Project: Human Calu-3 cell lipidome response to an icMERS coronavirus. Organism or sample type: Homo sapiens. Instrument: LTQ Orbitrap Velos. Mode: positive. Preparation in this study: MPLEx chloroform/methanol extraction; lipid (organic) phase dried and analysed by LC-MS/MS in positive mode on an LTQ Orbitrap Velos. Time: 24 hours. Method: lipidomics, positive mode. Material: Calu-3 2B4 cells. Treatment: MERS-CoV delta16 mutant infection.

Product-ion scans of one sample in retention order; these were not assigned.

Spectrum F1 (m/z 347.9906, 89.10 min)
137.0443 13
200.9340 18
209.1209 14
272.7285 13
287.1292 17
288.1768 47
306.1302 14
329.2966 40
330.2636 100
331.1714 49

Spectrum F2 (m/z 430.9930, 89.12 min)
98.9837 100
104.9918 56
184.9859 5
208.9527 33
210.9495 16
273.9559 3
311.2935 91
312.2970 22
343.0157 4
371.1560 4

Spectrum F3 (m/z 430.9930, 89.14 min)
104.9284 16
311.2751 100
312.3346 27
318.8890 37
320.8822 91
345.7788 18
349.0992 41
371.0013 39
373.0535 22
413.3430 55

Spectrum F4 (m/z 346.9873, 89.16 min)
186.9380 17
193.0828 15
264.9512 26
275.2299 18
287.1428 47
289.1956 20
305.2440 22
319.3421 14
329.2740 100
330.3677 23

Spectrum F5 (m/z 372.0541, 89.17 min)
104.9917 5
138.9924 2
162.0082 3
228.9007 100
283.2623 3
314.0013 4
315.0098 29

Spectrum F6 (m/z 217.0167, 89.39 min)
59.0766 7
111.0473 6
114.9822 6
154.9899 37
156.9338 100
157.9254 6
172.9953 39
175.0128 18
176.0980 7
199.1196 48

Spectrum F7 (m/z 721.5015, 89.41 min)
636.4178 42
639.4648 37
659.4865 15
660.8651 37
661.5524 100
663.4440 51
685.6816 20
702.6499 38
703.6639 62
704.5333 66

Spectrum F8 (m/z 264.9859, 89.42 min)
95.0850 3
97.1006 2
109.1008 2
221.9921 8
222.9761 100
223.9776 27
224.9785 3
247.2413 7
247.9717 2
264.9862 58

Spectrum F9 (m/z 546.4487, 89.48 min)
447.4121 25
461.1819 30
462.2186 13
465.2897 9
486.3690 26
487.4462 14
488.4722 22
504.0275 10
528.5262 58
529.4500 100

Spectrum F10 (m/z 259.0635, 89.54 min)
156.8821 42
177.0366 30
199.1694 19
213.2038 15
217.0385 100
223.2583 20
231.2229 14
240.2446 25
241.2475 71
242.1300 17

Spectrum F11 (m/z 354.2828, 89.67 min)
102.9931 100
175.0444 61
269.1060 3
269.9408 3
273.0666 4
294.2281 7
318.3672 3
336.2873 20
337.2205 33

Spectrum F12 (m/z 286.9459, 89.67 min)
104.9918 100
177.0670 13
204.9564 3
205.0435 5
224.9652 2

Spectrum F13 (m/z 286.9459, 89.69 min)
104.9174 100
177.0681 10
205.0786 16
226.1490 12
227.1477 16
228.9934 22
245.2652 12
268.2271 23
269.2224 41
270.1843 15

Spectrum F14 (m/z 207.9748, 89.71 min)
148.0160 48
150.0691 32
165.1102 25
166.1067 100
166.9641 30
175.8632 23
180.0969 57
189.1262 30
190.1676 96
191.1382 93

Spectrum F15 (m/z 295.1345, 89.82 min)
122.9770 8
179.0722 9
207.0997 11
221.1341 7
235.1077 25
237.0686 31
253.1929 12
259.2150 7
277.2654 100
278.2137 12

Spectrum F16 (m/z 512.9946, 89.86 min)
104.9919 100
123.0417 10
133.0856 10
209.0800 11
267.1182 10
325.1592 11
352.8676 12
383.2038 17
426.7883 15
454.9706 29

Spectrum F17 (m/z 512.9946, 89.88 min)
186.9840 28
325.2088 17
329.2150 17
425.3575 16
431.0776 29
453.3163 40
455.1924 39
495.5141 100
496.5225 22
504.1010 25

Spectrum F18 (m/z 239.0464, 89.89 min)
116.9676 62
117.9710 26
138.0001 36
161.9999 19
179.0265 42
180.9944 27
182.1535 13
195.0356 45
196.0391 100
197.0405 56

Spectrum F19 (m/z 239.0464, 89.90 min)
133.0297 9
178.1552 9
179.0362 100
181.0476 12
182.2017 10
195.0096 40
196.0331 74
197.0442 58
221.1082 43
222.1326 11

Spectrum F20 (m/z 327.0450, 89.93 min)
98.9837 10
163.0336 3
174.9916 5
223.9942 19
224.9782 34
249.9734 11
266.0049 12
266.9854 100
267.0088 28
267.9917 7

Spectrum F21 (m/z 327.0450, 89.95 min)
133.0631 6
136.9948 6
197.0999 8
244.9690 13
250.9857 30
267.0070 100
269.0769 5
291.2425 5
308.2480 5
309.2033 29

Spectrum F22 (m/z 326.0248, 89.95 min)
222.9930 2
223.9773 4
224.9783 18
265.0042 2
266.0052 45
266.9886 100

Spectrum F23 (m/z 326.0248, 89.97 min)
183.0759 5
241.0354 8
252.1483 5
265.1271 19
265.9782 100
266.9958 29
268.0759 5
307.2186 24
308.2083 33
309.1719 10

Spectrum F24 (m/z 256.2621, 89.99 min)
137.1236 14
153.1512 11
182.0726 12
196.1485 34
197.1458 14
198.1262 12
210.1590 12
214.2111 22
238.1277 100
239.1517 79
